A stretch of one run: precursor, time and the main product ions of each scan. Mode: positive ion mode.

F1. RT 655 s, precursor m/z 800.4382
76.0185 / 6,
86.0961 / 23,
172.9153 / 6,
196.0212 / 6,
198.1121 / 69,
199.1795 / 6,
226.1069 / 66,
256.0989 / 6,
266.8823 / 9,
267.2183 / 6,
283.1279 / 52,
324.1550 / 10,
342.1656 / 40,
352.1495 / 100,
370.1619 / 25,
430.7715 / 8,
526.2886 / 11,
656.1243 / 6

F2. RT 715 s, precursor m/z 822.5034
89.0594 / 13,
125.0948 / 8,
133.0845 / 9,
197.1145 / 5,
215.1273 / 100,
241.1411 / 4,
259.1538 / 14,
303.1786 / 4,
808.2116 / 4

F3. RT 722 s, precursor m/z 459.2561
53.0134 / 3,
89.0593 / 14,
123.1601 / 3,
130.8626 / 3,
133.0846 / 6,
139.0748 / 3,
165.9342 / 3,
277.1781 / 6,
306.0174 / 4,
376.1065 / 3,
387.2343 / 100,
441.2112 / 11,
459.2566 / 46

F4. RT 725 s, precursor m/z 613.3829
74.0559 / 4,
97.9263 / 4,
124.0858 / 9,
236.0661 / 9,
274.2496 / 8,
316.2721 / 9,
362.1451 / 7,
388.3474 / 5,
408.8397 / 4,
445.3994 / 37,
446.3830 / 16,
463.4111 / 100,
561.1814 / 4,
578.0385 / 6

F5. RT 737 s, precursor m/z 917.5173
64.0747 / 7,
86.0963 / 31,
101.9761 / 7,
119.0223 / 7,
202.1071 / 57,
212.1398 / 10,
226.0703 / 7,
230.1021 / 100,
240.1346 / 24,
287.1237 / 63,
323.0785 / 7,
346.1586 / 26,
356.1447 / 83,
374.1576 / 44,
376.9046 / 8,
379.3966 / 8,
450.6843 / 8,
515.1775 / 9

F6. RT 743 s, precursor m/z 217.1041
54.9274 / 1,
76.1082 / 1,
98.0446 / 1,
126.0095 / 1,
133.1004 / 2,
147.1161 / 1,
154.9595 / 2,
156.1169 / 1,
157.1000 / 4,
159.9445 / 1,
171.0798 / 2,
171.1152 / 5,
171.7961 / 1,
175.1096 / 3,
189.0895 / 4,
199.1096 / 4,
202.0769 / 2,
217.1021 / 100

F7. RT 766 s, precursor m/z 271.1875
53.0636 / 1,
85.8637 / 1,
95.1205 / 1,
97.9802 / 1,
156.1377 / 2,
169.0993 / 1,
172.9172 / 1,
174.1474 / 2,
183.1158 / 1,
211.1102 / 1,
225.1639 / 1,
240.2317 / 14,
243.1728 / 1,
254.2466 / 2,
256.1191 / 1,
271.1875 / 100

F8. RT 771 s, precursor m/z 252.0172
60.0861 / 5,
61.0563 / 5,
70.0496 / 5,
74.9916 / 6,
84.9551 / 6,
85.9136 / 5,
88.0725 / 5,
111.1093 / 5,
112.0018 / 6,
156.0746 / 5,
194.0513 / 6,
208.2669 / 5,
229.0006 / 100,
230.9967 / 20,
247.0108 / 38

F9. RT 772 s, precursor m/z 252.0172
78.1141 / 6,
81.9504 / 7,
111.1412 / 6,
130.0485 / 7,
186.9373 / 7,
229.0006 / 100,
230.9981 / 27,
247.0105 / 48

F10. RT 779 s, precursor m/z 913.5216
86.0961 / 18,
173.1286 / 4,
187.1070 / 5,
198.1120 / 46,
201.1236 / 5,
212.1396 / 5,
226.1069 / 51,
240.1351 / 7,
283.1284 / 50,
342.1649 / 31,
352.1497 / 100,
370.1594 / 29,
437.2395 / 8,
465.2376 / 5

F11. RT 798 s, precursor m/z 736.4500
141.1016 / 9,
261.7260 / 3,
274.2530 / 6,
316.2715 / 11,
446.3848 / 20,
447.5205 / 3,
586.4782 / 100,
656.4830 / 5,
736.4448 / 7

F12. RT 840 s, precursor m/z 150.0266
66.0416 / 1,
94.0367 / 1,
112.0471 / 1,
121.0282 / 2,
122.0315 / 11,
150.0265 / 100

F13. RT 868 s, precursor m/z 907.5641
120.0807 / 18,
150.1402 / 4,
168.0260 / 4,
181.1332 / 100,
194.1179 / 6,
204.8117 / 4,
208.1452 / 5,
209.1286 / 7,
211.1437 / 34,
218.8908 / 3,
226.2313 / 5,
235.1808 / 6,
259.1433 / 16,
294.8519 / 4,
310.1884 / 4,
356.4145 / 4,
449.2533 / 6,
543.2049 / 4

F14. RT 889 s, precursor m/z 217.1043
54.0450 / 2,
74.8983 / 2,
75.9295 / 2,
77.0047 / 3,
85.9423 / 2,
131.0848 / 2,
143.0844 / 3,
157.0992 / 3,
159.0789 / 2,
161.0948 / 2,
169.9546 / 2,
171.1149 / 4,
175.1099 / 3,
189.0894 / 3,
189.1255 / 4,
199.1096 / 2,
200.8336 / 2,
217.1039 / 100

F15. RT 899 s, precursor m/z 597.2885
96.9048 / 6,
101.1046 / 6,
180.0630 / 42,
277.1841 / 6,
280.9748 / 5,
327.1316 / 41,
373.1357 / 35,
373.9282 / 6,
410.2034 / 28,
438.1996 / 33,
440.2164 / 25,
446.1084 / 5,
466.1944 / 75,
484.2053 / 100,
508.6107 / 6,
540.5527 / 5,
586.7142 / 5,
597.2853 / 13

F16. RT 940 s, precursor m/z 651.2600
336.1201 / 69,
337.1232 / 100,
338.1258 / 69

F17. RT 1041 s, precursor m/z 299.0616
82.9537 / 44,
99.0913 / 44,
116.0376 / 50,
146.1744 / 42,
169.9677 / 42,
173.1679 / 46,
211.1459 / 52,
236.2497 / 43,
239.1072 / 70,
255.3041 / 46,
285.0291 / 100

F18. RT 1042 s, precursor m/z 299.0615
63.9314 / 33,
110.0045 / 34,
122.9187 / 29,
123.0794 / 34,
127.0620 / 34,
132.0070 / 39,
183.9263 / 31,
206.2569 / 49,
239.1406 / 54,
271.2301 / 30,
279.1062 / 35,
283.0495 / 32,
285.0265 / 100

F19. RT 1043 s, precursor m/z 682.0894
336.9486 / 9,
338.9281 / 9,
352.9805 / 80,
354.9584 / 10,
356.9383 / 8,
359.0287 / 5,
360.8961 / 6,
370.9908 / 14,
378.9070 / 7,
394.9384 / 3,
410.9677 / 29,
412.9481 / 5,
426.9989 / 100,
428.9785 / 18,
442.9560 / 3,
445.0096 / 43,
468.0244 / 4,
501.0184 / 13

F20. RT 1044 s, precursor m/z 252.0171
63.9070 / 6,
86.0295 / 5,
102.0117 / 6,
128.0896 / 6,
190.9137 / 6,
229.0010 / 100,
229.0189 / 13,
230.9961 / 24,
247.0118 / 63,
248.9898 / 10,
249.0081 / 10

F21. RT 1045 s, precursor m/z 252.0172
56.9129 / 9,
57.8939 / 10,
59.9968 / 8,
82.1030 / 8,
86.9526 / 9,
116.1224 / 8,
205.1401 / 10,
229.0005 / 100,
230.9973 / 27,
247.0123 / 44

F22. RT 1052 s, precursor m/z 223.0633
57.0159 / 27,
84.8706 / 31,
102.0714 / 34,
107.0849 / 46,
121.1003 / 37,
163.0747 / 53,
166.8486 / 33,
186.1246 / 33,
195.0797 / 33,
195.1141 / 33,
203.0483 / 57,
205.1212 / 33,
217.0631 / 100

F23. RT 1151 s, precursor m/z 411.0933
63.0801 / 4,
69.0798 / 4,
77.9968 / 4,
107.8451 / 5,
122.1532 / 4,
162.9863 / 5,
215.8237 / 4,
227.0256 / 7,
294.2032 / 8,
316.0863 / 5,
324.9872 / 10,
342.9973 / 17,
344.9784 / 5,
384.9318 / 5,
394.9354 / 16,
411.0918 / 100

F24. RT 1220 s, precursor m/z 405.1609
91.0538 / 42,
165.0697 / 3,
167.0851 / 100,
219.1171 / 4,
222.1044 / 5,
263.1420 / 5,
265.1225 / 5,
283.1324 / 22,
313.1222 / 6,
369.1833 / 5,
387.2679 / 4

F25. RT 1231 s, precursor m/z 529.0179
91.0539 / 12,
165.0694 / 18,
166.0774 / 100,
168.9644 / 64,
170.9622 / 69,
204.0918 / 7,
222.1018 / 9,
237.1247 / 7,
244.9950 / 53,
246.9930 / 50,
265.1205 / 7,
283.1319 / 23,
307.1461 / 7,
310.0948 / 8,
311.1060 / 19,
367.1683 / 16,
391.0289 / 10,
393.0278 / 8

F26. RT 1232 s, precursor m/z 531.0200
91.0537 / 14,
96.9757 / 5,
129.1039 / 5,
165.0686 / 16,
166.0771 / 69,
170.9621 / 100,
210.9565 / 7,
219.1145 / 8,
222.1026 / 10,
246.9931 / 70,
247.9963 / 5,
265.1217 / 8,
283.1319 / 22,
307.1469 / 10,
310.0979 / 8,
311.1049 / 11,
367.1671 / 7,
393.0297 / 5

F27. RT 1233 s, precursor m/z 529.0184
91.0534 / 19,
113.0989 / 7,
124.0381 / 7,
165.0681 / 25,
166.0771 / 100,
168.9642 / 71,
170.9622 / 55,
178.0592 / 10,
219.1158 / 7,
244.9955 / 47,
246.9930 / 46,
283.1317 / 31,
283.2620 / 7,
294.1011 / 8,
311.1049 / 15,
321.2614 / 7,
332.0251 / 7,
367.1650 / 14

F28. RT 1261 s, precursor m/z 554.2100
130.0771 / 10,
158.0724 / 6,
194.1092 / 6,
198.9940 / 23,
212.9725 / 8,
220.1245 / 16,
220.9769 / 10,
237.1267 / 8,
238.9883 / 100,
263.1416 / 6,
265.1216 / 49,
273.1266 / 6,
275.0256 / 11,
283.1317 / 6,
301.0406 / 7,
312.1480 / 6,
449.1271 / 7,
477.1221 / 9

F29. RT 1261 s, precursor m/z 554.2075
74.9048 / 5,
129.1133 / 6,
130.0779 / 12,
151.0080 / 5,
198.9934 / 25,
209.0591 / 8,
219.1334 / 8,
220.1243 / 17,
237.1277 / 11,
238.9884 / 100,
263.1426 / 5,
265.1222 / 50,
275.0248 / 13,
283.1341 / 11,
301.0417 / 8,
340.1442 / 6,
351.0555 / 6,
477.1268 / 8

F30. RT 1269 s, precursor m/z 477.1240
149.0949 / 10,
163.0745 / 10,
198.9931 / 25,
225.0539 / 34,
235.0753 / 16,
263.1425 / 30,
273.1246 / 23,
275.1065 / 13,
276.1135 / 25,
291.1358 / 18,
321.1254 / 11,
363.1732 / 20,
381.1838 / 42,
393.0290 / 13,
396.2076 / 9,
444.0861 / 10,
462.0999 / 16,
477.1241 / 100

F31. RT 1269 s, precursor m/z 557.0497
91.0537 / 13,
118.0774 / 7,
165.0693 / 20,
179.0852 / 29,
193.1008 / 28,
194.1086 / 97,
196.9956 / 99,
198.9935 / 100,
219.1159 / 11,
222.1036 / 17,
265.1217 / 10,
273.0269 / 41,
275.0247 / 41,
283.1320 / 31,
338.1296 / 15,
339.1375 / 28,
395.1996 / 18,
421.0611 / 8

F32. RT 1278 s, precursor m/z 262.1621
52.0480 / 2,
67.0336 / 2,
89.0017 / 2,
91.9681 / 2,
107.8950 / 2,
119.0758 / 2,
122.9257 / 2,
138.1436 / 2,
160.1923 / 2,
173.2255 / 2,
191.8582 / 2,
262.1614 / 100

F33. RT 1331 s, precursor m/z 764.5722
60.0277 / 6,
73.9178 / 6,
85.1005 / 10,
125.8724 / 6,
150.9639 / 6,
185.1875 / 6,
217.2626 / 6,
251.0467 / 7,
327.0772 / 100,
367.6591 / 7,
430.7147 / 6,
453.2179 / 57,
467.2330 / 28,
467.5430 / 6,
471.9550 / 6,
579.3571 / 12,
593.3713 / 17,
667.1872 / 7

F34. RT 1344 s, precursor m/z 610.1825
73.0462 / 11,
91.0569 / 100,
114.0726 / 9,
149.0442 / 22,
167.0549 / 54,
221.0832 / 19,
225.0412 / 15,
239.0944 / 83,
268.9779 / 31,
281.0480 / 12,
285.0088 / 71,
286.9859 / 12,
299.0608 / 97,
303.0189 / 43,
344.9762 / 27,
355.0682 / 64,
373.0751 / 7,
418.9960 / 37

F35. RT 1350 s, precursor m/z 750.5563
70.9321 / 4,
71.0854 / 13,
84.1057 / 4,
185.0209 / 4,
197.8416 / 4,
281.9367 / 4,
327.0773 / 94,
397.2430 / 5,
453.2176 / 100,
460.4503 / 4,
557.0085 / 4,
579.3580 / 41,
618.6854 / 4,
623.8516 / 4,
697.4908 / 4,
705.4924 / 4,
713.7184 / 4,
733.5798 / 4

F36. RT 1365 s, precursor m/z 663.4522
327.0774 / 4,
383.1396 / 29,
439.2020 / 81,
495.2645 / 100,
551.3278 / 6

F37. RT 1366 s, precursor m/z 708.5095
383.1398 / 6,
439.2021 / 36,
495.2649 / 100,
551.3273 / 21

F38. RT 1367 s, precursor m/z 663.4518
327.0780 / 4,
383.1398 / 29,
439.2019 / 81,
495.2645 / 100,
551.3279 / 6

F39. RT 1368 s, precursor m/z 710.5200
101.9917 / 6,
125.9383 / 5,
165.9034 / 5,
179.9149 / 5,
221.2617 / 6,
339.0010 / 8,
383.1358 / 5,
399.7399 / 5,
439.1983 / 11,
440.2046 / 38,
441.2092 / 31,
479.0410 / 8,
495.2646 / 24,
496.2689 / 95,
497.2712 / 100,
552.3295 / 14,
553.3344 / 27,
609.3926 / 6

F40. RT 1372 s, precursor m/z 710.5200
114.0351 / 4,
384.1463 / 7,
392.8602 / 4,
393.7889 / 4,
409.0112 / 4,
439.2032 / 12,
440.2072 / 34,
441.2084 / 32,
495.2632 / 19,
496.2679 / 89,
497.2711 / 100,
541.3507 / 5,
552.3282 / 8,
553.3324 / 23,
581.3223 / 7,
594.1785 / 4,
613.9564 / 4,
633.4359 / 5

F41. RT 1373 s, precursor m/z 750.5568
71.0854 / 10,
85.1003 / 8,
327.0778 / 100,
453.2184 / 90,
453.3081 / 4,
579.3584 / 42,
705.4905 / 6

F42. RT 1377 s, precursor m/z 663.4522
327.0766 / 4,
383.1400 / 30,
439.2017 / 77,
495.2641 / 100,
551.3208 / 6

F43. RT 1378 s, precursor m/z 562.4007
71.0854 / 8,
75.0333 / 3,
77.9324 / 3,
85.1008 / 4,
85.8662 / 3,
99.0773 / 4,
99.9135 / 3,
181.2226 / 4,
181.9504 / 4,
194.2171 / 4,
265.0621 / 100,
291.0954 / 4,
357.7368 / 4,
391.2025 / 75,
399.4749 / 3,
462.8819 / 3,
517.3450 / 18,
537.9623 / 3

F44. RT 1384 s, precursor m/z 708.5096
72.8872 / 5,
73.8976 / 5,
79.0277 / 4,
85.0415 / 7,
283.3557 / 5,
302.1387 / 5,
313.0700 / 4,
328.0776 / 8,
377.3524 / 5,
383.1371 / 9,
408.4820 / 5,
439.2024 / 41,
454.2221 / 6,
457.3083 / 5,
475.3614 / 5,
495.2646 / 100,
551.3268 / 23,
676.9858 / 5

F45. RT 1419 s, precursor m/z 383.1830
90.9181 / 6,
120.9261 / 6,
142.9382 / 76,
196.7641 / 7,
198.8380 / 5,
246.0168 / 6,
261.1751 / 7,
264.8947 / 6,
297.2267 / 6,
300.8621 / 6,
327.0765 / 17,
383.1823 / 100

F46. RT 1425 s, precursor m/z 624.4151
53.0507 / 5,
71.9213 / 5,
79.1099 / 5,
105.0303 / 6,
116.1481 / 5,
125.8847 / 5,
155.0470 / 5,
159.0265 / 9,
187.9832 / 5,
199.1358 / 5,
243.2345 / 6,
275.8458 / 6,
290.9395 / 5,
327.0773 / 100,
453.2182 / 38,
500.2903 / 6,
510.1366 / 6,
579.3532 / 12

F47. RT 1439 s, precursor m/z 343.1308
129.1713 / 5,
131.1209 / 6,
152.0181 / 6,
190.0598 / 8,
213.2195 / 6,
259.8476 / 5,
265.2579 / 6,
285.2608 / 7,
328.0666 / 5,
343.1320 / 100

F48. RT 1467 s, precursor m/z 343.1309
55.0727 / 5,
65.9443 / 6,
65.9475 / 6,
72.9560 / 5,
110.1338 / 5,
164.8922 / 5,
187.1508 / 5,
187.8082 / 6,
196.0124 / 7,
247.7757 / 6,
279.9417 / 5,
288.1417 / 6,
343.1317 / 100

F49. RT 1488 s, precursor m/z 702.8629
90.9762 / 32,
158.9637 / 72,
226.9509 / 100

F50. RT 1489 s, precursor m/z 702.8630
90.9762 / 32,
158.9638 / 74,
226.9511 / 100

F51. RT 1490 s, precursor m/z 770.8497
90.9763 / 23,
158.9635 / 56,
226.9510 / 100,
287.6954 / 5,
298.2021 / 5,
312.2480 / 5,
408.9410 / 6,
442.1839 / 5,
479.2218 / 6,
493.2482 / 5,
606.7093 / 5,
743.1410 / 6

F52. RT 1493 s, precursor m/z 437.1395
116.9716 / 19,
191.0362 / 60,
203.0360 / 19,
205.0518 / 48,
207.0310 / 44,
231.0695 / 18,
232.0759 / 40,
233.0831 / 100,
246.0909 / 93,
247.0985 / 42,
249.0782 / 17,
260.1070 / 17,
273.1153 / 23,
274.1223 / 20,
311.1512 / 23,
334.1669 / 87,
414.1228 / 35,
432.1339 / 87

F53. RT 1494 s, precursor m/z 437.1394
116.9716 / 14,
191.0362 / 56,
203.0363 / 15,
205.0519 / 31,
207.0312 / 37,
208.0394 / 15,
232.0757 / 39,
233.0831 / 100,
246.0909 / 77,
247.0988 / 27,
249.0782 / 15,
260.1067 / 14,
273.1159 / 17,
274.1226 / 14,
311.1511 / 18,
334.1672 / 73,
414.1235 / 28,
432.1341 / 63

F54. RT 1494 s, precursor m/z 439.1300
118.9670 / 15,
193.0314 / 54,
207.0468 / 29,
209.0261 / 41,
210.0342 / 16,
233.0616 / 16,
233.0786 / 16,
234.0704 / 48,
235.0780 / 100,
248.0858 / 82,
249.0938 / 25,
251.0727 / 19,
275.1093 / 16,
276.1172 / 22,
336.1621 / 67,
411.1136 / 16,
416.1193 / 37,
434.1292 / 72

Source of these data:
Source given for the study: environmental samples
Instrument: Q Exactive
Preparation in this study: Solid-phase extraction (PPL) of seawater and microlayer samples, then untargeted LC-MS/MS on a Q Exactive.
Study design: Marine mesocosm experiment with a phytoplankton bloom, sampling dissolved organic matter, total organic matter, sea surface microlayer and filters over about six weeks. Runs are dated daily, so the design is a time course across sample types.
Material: sea surface microlayer
Extract: solid-phase extraction (PPL)
Setting: seaspray mesocosm
Dataset: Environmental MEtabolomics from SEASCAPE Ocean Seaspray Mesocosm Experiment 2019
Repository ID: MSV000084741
